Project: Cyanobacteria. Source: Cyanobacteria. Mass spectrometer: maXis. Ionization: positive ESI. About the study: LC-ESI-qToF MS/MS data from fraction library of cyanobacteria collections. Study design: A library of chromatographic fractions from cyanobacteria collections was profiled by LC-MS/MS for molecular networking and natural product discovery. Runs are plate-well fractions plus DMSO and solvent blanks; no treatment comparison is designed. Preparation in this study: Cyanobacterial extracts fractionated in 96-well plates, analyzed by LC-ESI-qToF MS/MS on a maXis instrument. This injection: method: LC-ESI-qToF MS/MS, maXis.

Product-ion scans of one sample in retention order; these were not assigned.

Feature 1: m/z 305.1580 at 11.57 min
164.9214 48
215.0878 44
303.1072 155
303.1360 64
303.1905 47
305.1570 999

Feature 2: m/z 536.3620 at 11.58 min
135.0437 47
142.9391 51
153.1197 49
173.0763 40
226.9487 49
241.1888 40
254.2861 58
256.2376 39
260.1745 45
266.9696 39
284.2999 40
302.7471 40
331.1974 41
366.8172 44
398.3750 41
516.2960 42
533.3558 58
533.4815 49
534.3127 41
534.3414 51
534.5163 42
536.3580 999

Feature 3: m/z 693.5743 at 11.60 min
99.0536 107
107.9632 107
226.9498 120
303.1975 109
365.1729 114
396.2210 144
411.7335 137
536.3494 176
590.3521 120
623.3915 159
626.3458 169
650.4362 298
651.4552 184
659.3833 126
661.9136 131
690.7747 178
690.9777 114
691.4128 206
691.4997 247
691.7916 184
691.9616 167
693.5723 999

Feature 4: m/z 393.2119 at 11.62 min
90.9768 34
147.0701 54
158.9671 46
186.2197 34
195.1318 35
209.1394 40
218.0779 44
226.9498 139
253.1370 41
322.8717 35
325.0569 47
336.1115 59
351.1751 43
355.2411 35
357.2019 43
390.1779 34
390.3233 41
393.2070 999

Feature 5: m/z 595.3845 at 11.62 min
158.9566 92
255.2949 70
278.2531 67
324.9026 80
353.1584 70
365.1626 72
492.5480 68
509.2686 70
525.2835 123
526.2960 107
528.2938 66
534.7590 68
539.5818 72
550.5891 83
558.5552 65
563.3492 66
592.3399 83
592.3945 71
592.9262 65
593.1346 76
593.3925 240
595.3788 999

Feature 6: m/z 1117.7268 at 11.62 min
290.2485 105
308.9035 103
420.8979 93
430.9097 231
498.9106 137
559.4775 93
571.4276 114
637.3154 93
638.4242 128
709.5198 90
758.8519 114
801.5262 93
918.0134 97
946.2073 95
1035.8506 93
1047.9346 99
1049.7330 999
1050.7361 776
1051.7242 215
1053.7440 103
1115.7860 133
1117.7120 267

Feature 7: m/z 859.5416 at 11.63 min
129.9871 98
186.1002 98
216.9272 112
226.9454 129
265.9489 206
362.9227 104
441.3274 125
475.2324 142
495.5620 146
620.4192 123
650.4409 125
651.4546 165
652.4373 112
663.4337 108
665.4755 108
771.2823 98
855.6157 108
856.3227 104
856.6119 119
857.4705 138
857.6288 129
859.5384 999

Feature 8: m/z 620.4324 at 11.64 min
107.0528 61
122.1025 60
142.9383 92
158.9616 61
163.1519 60
164.9184 153
226.2203 67
235.0885 68
254.2814 67
334.2370 125
365.1689 213
375.1539 62
379.1825 85
402.2526 62
536.3708 65
536.8688 60
602.4204 67
603.4241 78
617.4542 104
617.8809 67
618.4119 538
620.4259 999

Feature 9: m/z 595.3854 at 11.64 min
138.0481 65
193.1212 68
273.1867 68
282.2879 65
304.1886 67
330.3458 76
331.1725 65
354.1838 71
375.2465 78
463.2684 67
506.5726 65
509.3492 64
510.2885 67
525.2833 151
539.5953 99
551.5964 105
578.4165 158
581.0158 79
592.9066 75
593.3721 85
593.8834 79
595.3778 999

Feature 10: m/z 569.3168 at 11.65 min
122.1003 100
129.9893 97
158.9640 191
165.0104 97
226.9517 377
257.0373 91
265.9579 139
269.3057 95
315.1920 145
362.9290 359
430.9058 226
431.9987 122
487.2256 116
513.3278 91
522.5519 133
536.8568 97
566.3553 108
566.3902 108
566.4731 114
566.6094 97
567.3392 100
569.3085 999

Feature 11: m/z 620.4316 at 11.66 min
130.0871 40
142.9337 51
150.1833 45
276.2417 42
287.1343 43
304.1960 59
365.1734 145
375.1236 40
383.3325 49
398.6725 48
481.2523 51
502.1616 46
519.6927 48
520.5687 52
544.7889 40
574.3578 41
617.3840 56
617.4357 53
617.9086 43
618.4122 232
618.9252 59
620.4285 999

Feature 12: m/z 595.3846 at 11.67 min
164.0788 69
182.8861 58
226.9473 90
243.1250 61
271.1513 54
276.2715 56
282.3210 59
297.3273 58
351.3135 57
424.2081 54
430.9045 54
458.9411 62
469.2426 73
492.5517 70
525.2877 91
551.5784 58
558.3676 104
563.3639 56
580.4336 62
592.4906 89
592.5856 70
595.3811 999

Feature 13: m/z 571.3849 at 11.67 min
129.9872 61
133.0847 60
160.9706 67
332.2191 59
346.2455 71
349.1792 59
350.2250 71
360.2443 55
401.2159 56
407.1779 56
407.2061 71
421.2372 55
437.2564 77
536.8880 83
542.5428 56
550.5972 61
566.8414 64
568.3610 63
568.7384 56
569.3116 999
569.4014 60
571.3807 309

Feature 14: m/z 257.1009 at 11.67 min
189.1400 73
239.1567 60
240.1527 73
257.0995 999

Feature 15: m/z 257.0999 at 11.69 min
190.0829 71
191.1436 92
211.1217 92
213.1393 70
255.1174 79
255.1553 71
257.0987 999

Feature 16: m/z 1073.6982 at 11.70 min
199.1644 625
217.1035 297
309.2806 496
392.9273 290
537.3956 284
540.2878 329
549.3513 290
646.4127 329
650.4367 425
661.4470 367
664.4494 593
685.9219 284
730.4547 309
781.8323 316
796.5956 303
841.3692 303
892.3090 284
928.6830 303
1005.7278 999
1006.6945 393
1069.6952 335
1073.6970 580

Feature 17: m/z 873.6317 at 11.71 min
122.0961 70
158.9568 66
163.0784 70
226.9496 121
243.1397 102
253.2449 69
265.9587 95
303.2109 70
309.9856 64
430.9171 130
431.4658 82
536.3577 66
604.9233 66
606.4156 79
619.4254 72
637.4291 86
702.8646 111
800.4116 76
811.4517 76
843.0322 67
871.7572 77
873.6282 999

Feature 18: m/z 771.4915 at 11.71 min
158.9634 100
226.9498 305
254.2436 83
321.2468 76
362.9187 88
362.9484 76
379.1874 90
430.9141 100
441.2943 100
494.5771 77
497.3075 72
498.9018 121
566.8887 122
571.4340 122
637.4147 72
638.3984 83
664.4491 105
742.5022 92
768.4797 88
769.4976 80
769.6524 87
771.4868 999

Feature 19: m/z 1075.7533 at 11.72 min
199.1672 70
200.1712 155
226.9497 96
309.2781 70
339.0374 75
374.2760 84
423.9416 89
522.5929 94
549.4481 231
550.4500 97
569.3128 87
571.4270 73
572.4371 70
614.2006 80
625.0504 92
665.4607 70
687.4183 77
703.5001 70
903.5685 70
1004.3796 71
1072.7690 84
1075.7471 999

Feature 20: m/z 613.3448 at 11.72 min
133.0870 90
183.0584 104
184.8914 78
197.1193 88
259.1223 94
268.9958 75
281.2226 80
312.3042 87
357.0743 80
438.2266 97
513.3735 78
571.4280 88
581.4292 76
596.4503 87
609.3517 108
609.6828 104
610.0668 78
610.1872 76
611.3214 123
611.4178 88
611.5990 137
613.3391 999

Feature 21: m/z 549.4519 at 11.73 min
109.1013 16
186.0786 16
193.1021 16
294.9366 15
298.2271 17
310.2484 20
410.7842 16
445.2499 18
481.2675 46
482.2658 24
492.5471 36
493.5475 30
494.5771 19
507.2983 16
513.3464 20
524.8003 19
540.3521 20
546.3723 30
547.2909 20
547.3463 34
547.5563 16
549.4487 999

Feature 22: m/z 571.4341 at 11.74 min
133.9837 32
169.0903 33
170.8028 31
226.2655 35
250.2525 34
253.2119 51
253.7868 39
254.2245 33
293.2062 46
299.2074 36
301.2129 104
303.2247 31
308.3280 32
315.1884 161
333.2247 31
362.9261 37
540.3336 35
553.4214 53
569.3135 285
569.4005 72
569.4551 34
571.4293 999

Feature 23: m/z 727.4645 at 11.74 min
199.1335 65
247.2315 64
310.3038 62
405.1242 70
565.5530 69
572.4305 72
609.8577 73
620.4361 70
658.3482 78
662.4276 76
663.3954 113
663.8972 152
664.4539 163
682.5811 74
685.4313 65
686.4299 77
692.9135 64
719.4579 65
724.5224 105
724.5806 91
725.5832 154
727.4561 999

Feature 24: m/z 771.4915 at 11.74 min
147.1112 97
158.9674 156
226.9488 384
306.2787 109
315.1862 100
335.2150 100
430.9128 261
494.5634 121
498.8983 99
566.8842 187
571.4341 248
572.4313 128
637.4079 165
638.4070 161
639.4153 222
705.4038 104
707.4075 253
708.3992 135
768.5988 118
769.5613 132
769.6185 95
771.4885 999

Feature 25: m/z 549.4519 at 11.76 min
171.0554 7
218.0812 7
240.2684 7
242.2593 10
253.2293 8
283.3295 8
294.2469 8
327.3905 7
362.9338 8
481.2599 21
482.2598 22
483.2805 8
492.5489 20
493.5451 8
495.2698 8
505.4634 7
531.4282 12
546.5235 7
547.3464 10
547.3561 14
547.4177 19
549.4479 999

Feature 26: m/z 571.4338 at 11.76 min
133.0884 35
187.1446 31
200.7801 36
243.0406 35
253.2131 59
273.0984 31
284.2381 32
301.2122 145
304.7310 33
312.3065 31
315.1855 213
315.2397 31
316.1957 63
317.2051 37
337.0398 33
359.1612 36
371.1870 31
509.4500 42
524.5866 31
553.4032 41
569.3141 408
571.4283 999

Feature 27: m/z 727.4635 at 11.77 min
213.0813 85
461.3778 78
522.5993 100
545.2587 78
559.8316 91
571.4333 85
589.3801 85
593.3880 108
593.4241 136
608.5419 81
610.3598 86
658.3721 110
661.3653 93
663.9270 100
664.4521 300
685.4476 98
723.4813 115
724.0035 96
725.4725 139
725.5058 90
725.5926 312
727.4570 999

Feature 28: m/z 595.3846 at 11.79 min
155.0716 77
174.0753 58
226.9485 94
236.1310 56
246.1067 54
270.3101 61
296.3300 61
315.1862 66
325.0613 58
327.2216 55
335.1865 55
339.1993 62
360.3318 68
368.2291 57
428.7464 60
524.2680 56
525.2894 133
578.4219 69
592.5788 54
593.3777 203
593.4673 63
595.3772 999

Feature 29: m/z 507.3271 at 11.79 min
215.1025 79
217.1917 75
227.2040 99
228.1259 77
232.1294 93
238.2706 90
254.2409 86
254.2834 198
256.3015 75
286.3163 101
291.2368 83
371.1681 90
421.2379 75
437.2358 194
459.2346 93
463.1541 77
491.4801 90
492.5132 81
492.5499 117
494.1974 115
505.1283 81
507.3270 999

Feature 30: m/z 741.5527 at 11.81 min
134.9997 31
158.9693 46
183.2121 32
221.1545 31
226.9500 41
227.9544 31
253.1786 31
255.2381 32
319.2597 34
469.9261 40
507.7660 41
573.2903 34
606.4099 59
629.1900 43
671.3581 36
674.4332 34
675.4399 35
676.4454 32
684.4217 36
737.5003 45
738.4952 35
741.5480 999

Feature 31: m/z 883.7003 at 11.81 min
226.9456 82
333.1705 51
456.2747 48
487.2398 48
494.5667 55
495.5675 65
510.0828 48
522.5891 89
583.2505 48
620.4396 49
629.2227 61
637.4351 81
638.4140 54
675.4227 49
811.4570 59
812.4768 71
816.4990 75
837.8976 51
854.5487 49
880.5906 62
881.6795 102
883.6926 999

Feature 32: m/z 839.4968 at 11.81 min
158.9613 118
184.7887 95
226.9520 310
307.1888 102
345.0302 95
362.9180 126
379.1901 112
498.9095 115
583.2457 136
632.4169 125
636.4232 94
637.4079 100
664.4434 126
705.3776 115
771.4824 141
772.4887 97
773.4915 120
793.4509 100
836.6290 175
837.4754 285
837.6448 354
839.4946 999

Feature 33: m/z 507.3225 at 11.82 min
177.1637 142
254.2792 203
256.2598 120
256.2917 136
269.3030 156
270.3099 136
281.1194 117
282.3128 214
282.3420 122
333.1233 125
351.1944 122
352.3889 131
373.2374 120
419.2995 136
437.2360 217
441.2636 131
459.2223 125
492.5388 253
493.5484 131
505.1801 125
505.3339 284
507.3294 999

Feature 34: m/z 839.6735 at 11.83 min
226.9497 70
230.9892 37
289.1752 34
307.1924 39
362.9166 51
430.9153 58
431.9164 40
494.5690 34
583.2540 82
604.5716 32
609.2634 41
634.8768 46
636.4195 66
637.4076 74
665.4631 32
771.4827 32
836.8612 31
837.4764 236
837.5474 39
837.6030 31
837.6434 59
839.6700 999

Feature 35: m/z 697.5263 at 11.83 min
123.1121 33
125.1366 39
158.9647 66
226.9495 79
239.2484 36
260.2290 33
265.1548 31
287.1481 43
297.0394 37
309.2903 33
312.2940 35
331.1656 36
371.1602 31
430.9086 31
615.4153 33
626.5398 31
633.4365 52
693.4808 42
694.5092 43
694.5657 37
695.4730 67
697.5201 999

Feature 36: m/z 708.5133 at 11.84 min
379.1863 283
383.1310 148
439.2012 367
440.2006 141
495.2628 999
496.2668 422
551.3306 888
552.3282 182
607.3856 133
608.3950 156
637.4054 161
638.4005 251
639.4056 178
641.3912 154
642.4124 171
643.4153 144
663.4503 645
664.4568 210
665.4639 270
705.4587 122
706.4517 174
708.5139 661

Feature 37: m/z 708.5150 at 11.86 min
383.1419 85
439.2004 151
440.2066 60
495.2646 999
496.2679 360
497.2633 85
551.3280 505
552.3334 163
553.3421 65
607.3901 172
608.3931 144
609.4087 37
637.4077 77
638.4108 40
642.4119 43
643.4030 66
644.4220 53
663.4513 752
664.4575 405
665.4605 100
705.3839 37
708.5120 951

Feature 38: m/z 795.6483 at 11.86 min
130.1590 22
136.1110 162
203.1423 21
226.9502 34
230.9910 23
311.1897 25
376.8305 24
620.4254 28
664.4608 74
725.5624 29
727.4662 57
729.4619 35
729.4995 37
732.4363 30
792.0150 23
792.5129 53
792.6130 35
793.0319 41
793.4400 32
793.5198 32
793.5284 31
795.6431 999

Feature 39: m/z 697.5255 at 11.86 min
105.0712 54
226.9498 84
227.9549 42
345.2750 42
362.1821 44
368.2220 45
383.1622 52
495.2570 80
496.2634 47
498.9615 40
551.3293 61
629.3789 40
632.4408 42
654.3884 41
659.4233 48
663.4677 96
664.4344 56
665.4669 84
694.4955 73
694.5643 45
695.4499 52
697.5212 999

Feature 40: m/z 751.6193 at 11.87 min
179.1831 35
230.9910 32
247.1698 38
419.2515 33
429.2747 30
549.9780 32
618.5162 34
620.4237 39
641.6211 34
664.4575 40
683.4368 36
685.4366 67
686.4365 52
687.4432 48
693.6129 32
709.3868 36
721.4547 31
747.8548 86
748.4781 61
748.9780 45
749.5098 127
751.6158 999

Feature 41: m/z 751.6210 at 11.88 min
108.1126 368
159.0045 325
227.0079 325
419.3571 306
508.4200 318
512.0394 287
607.5282 325
618.5650 506
620.5693 649
683.6006 531
684.5852 475
685.6143 999
686.6173 718
687.5966 450
709.6270 287
711.5646 443
748.0292 337
748.6765 892
749.1745 475
749.6085 306
749.6792 287
750.0389 350

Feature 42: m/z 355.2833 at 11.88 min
110.0878 785
187.1104 999
283.2540 643
353.3385 928
353.3967 643

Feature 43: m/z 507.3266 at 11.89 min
133.1232 211
142.9749 254
165.0578 227
183.1102 238
215.1453 243
243.1910 303
305.0378 227
337.3228 205
395.0741 221
421.3246 211
437.3447 999
438.3451 227
440.2575 211
441.4013 243
458.3958 275
473.5200 227
486.1120 265
492.6805 270
493.6743 270
496.9505 227
504.4153 389
505.4390 475

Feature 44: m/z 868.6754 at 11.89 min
117.1029 382
148.9677 258
160.0079 253
202.1789 258
203.1878 292
227.0074 999
227.2587 556
228.2626 303
237.1738 303
255.2999 253
283.3333 584
287.1771 264
441.1183 264
510.6936 247
541.0038 258
542.0228 247
663.6003 264
664.6119 982
821.8759 270
865.2791 275
865.8916 370
866.9177 314

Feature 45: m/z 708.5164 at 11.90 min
383.3372 23
439.4248 214
440.4279 50
495.5167 999
496.5189 288
497.5215 51
551.6068 443
552.6091 177
553.6122 42
607.6952 174
608.7009 78
663.7891 589
664.7929 319
665.7952 93
666.8030 21
705.7531 21

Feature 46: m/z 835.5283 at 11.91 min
62.0107 30
159.0498 30
173.1656 999
174.1687 125
175.1738 28
227.0666 108
461.1364 28
499.1504 38
508.0496 39
508.6196 32
509.4604 36
567.1788 53
583.5414 41
685.7719 42
702.8479 27
703.2179 27
733.7873 34
772.8904 37
831.0125 36
832.0264 78
833.0306 78
833.5037 29

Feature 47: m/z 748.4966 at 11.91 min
287.3033 285
303.3228 273
419.4587 308
419.9662 778
431.1591 383
495.5042 319
545.5529 308
551.5958 412
608.6996 407
663.7866 999
664.7897 354
677.7374 296
682.8000 296
683.7654 372
685.7800 964
745.3710 517
745.4150 308
745.8849 459
746.2112 761
746.3917 888
746.7814 325
746.8614 395

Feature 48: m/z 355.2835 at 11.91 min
49.9230 799
151.1073 719
187.1555 999
221.1864 759
227.0576 859
231.2041 919
278.7763 959
286.2110 879
353.4012 839

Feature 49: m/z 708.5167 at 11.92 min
383.2358 40
439.3133 243
440.3159 98
495.3897 999
496.3929 312
497.3981 56
551.4668 630
552.4681 166
553.4700 55
607.5417 141
608.5449 82
663.6192 662
664.6220 297
665.6277 113

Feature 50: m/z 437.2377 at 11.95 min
136.1022 813
150.0653 999
244.1895 999
265.3255 860
271.2200 952
420.3109 860
434.3979 767
435.3382 976

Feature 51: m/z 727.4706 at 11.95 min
685.6086 999
686.6112 393
687.6152 106

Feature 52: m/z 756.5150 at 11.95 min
75.9686 85
94.0874 424
244.0060 87
403.4379 88
619.5651 111
620.5809 433
622.6017 124
653.5851 87
685.6096 999
686.6179 440
687.6115 164
688.5848 159
725.6658 92
726.6604 120
727.1774 216
752.7211 87
752.7993 173
753.6334 90
753.6978 108
753.8129 111
754.1392 92
754.8018 99

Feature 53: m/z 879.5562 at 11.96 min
213.1941 23
215.1820 48
217.1588 999
218.1609 101
227.0104 28
607.5473 27
876.8030 22
877.8104 21

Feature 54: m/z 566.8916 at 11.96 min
159.0032 420
173.1905 182
177.1555 173
184.9318 264
227.0076 770
227.2582 203
281.2205 177
283.3274 199
295.0150 355
363.0172 999
364.0219 195
365.0248 186
431.0213 891
510.7019 251
520.7135 234
527.5409 203
534.3152 221
563.5385 186
564.0077 212
564.5070 212
564.6461 199
564.7312 307

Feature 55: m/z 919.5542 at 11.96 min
156.0019 41
227.0076 56
253.2323 38
257.1636 999
257.1978 48
258.1650 196
258.2051 42
259.1432 129
259.1772 62
261.1974 200
263.2512 38
364.3634 41
431.0295 41
522.7283 69
608.5385 43
685.6067 50
703.0503 41
853.2814 39
907.0621 42
914.8242 44
917.8727 57
917.8853 44

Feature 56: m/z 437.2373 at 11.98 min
163.0361 504
237.2046 445
252.2620 366
284.3574 386
320.9294 406
321.9465 524
382.0284 425
417.3582 603
434.3634 999
434.4074 801
435.3323 465
435.3668 356
435.3970 504

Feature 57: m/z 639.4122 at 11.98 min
109.1292 100
122.1316 125
148.9994 104
188.1193 102
226.2784 104
261.1920 152
266.0138 106
284.3372 93
287.2717 96
294.3115 98
303.2636 222
379.2820 463
380.2898 120
573.4695 98
604.0989 106
621.6216 93
635.6907 102
635.7409 96
636.5241 96
636.5858 347
636.6597 100
637.5679 999

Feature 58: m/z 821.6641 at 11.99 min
159.0036 233
164.1792 502
329.3370 255
330.3076 225
541.3791 260
581.4049 229
620.5916 999
621.5884 238
657.5356 269
685.6082 863
686.6102 647
687.6218 277
727.6685 233
757.5866 348
817.7217 392
817.8600 264
818.7186 264
818.8056 238
818.9004 379
819.2590 233
819.7314 264
819.8746 304

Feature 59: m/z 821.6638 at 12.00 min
155.1604 49
156.1313 41
226.9512 78
251.1965 42
321.8569 39
495.5688 40
496.8235 50
511.5485 61
536.4219 59
564.4520 40
620.4310 137
621.4134 92
685.4365 61
686.4357 47
753.5377 46
758.4300 70
784.0034 58
789.0234 44
789.5190 47
819.2467 64
819.7109 49
821.6566 999

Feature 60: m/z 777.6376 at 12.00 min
227.1992 156
255.2281 129
256.2339 45
334.2062 46
398.1836 45
620.4329 52
638.4196 44
642.4105 50
644.4252 57
688.9686 44
692.3842 48
707.4856 53
709.0853 52
727.4822 45
765.1593 46
774.4529 56
774.4947 76
774.8689 75
775.4514 90
775.5250 94
775.8826 52
777.6307 999
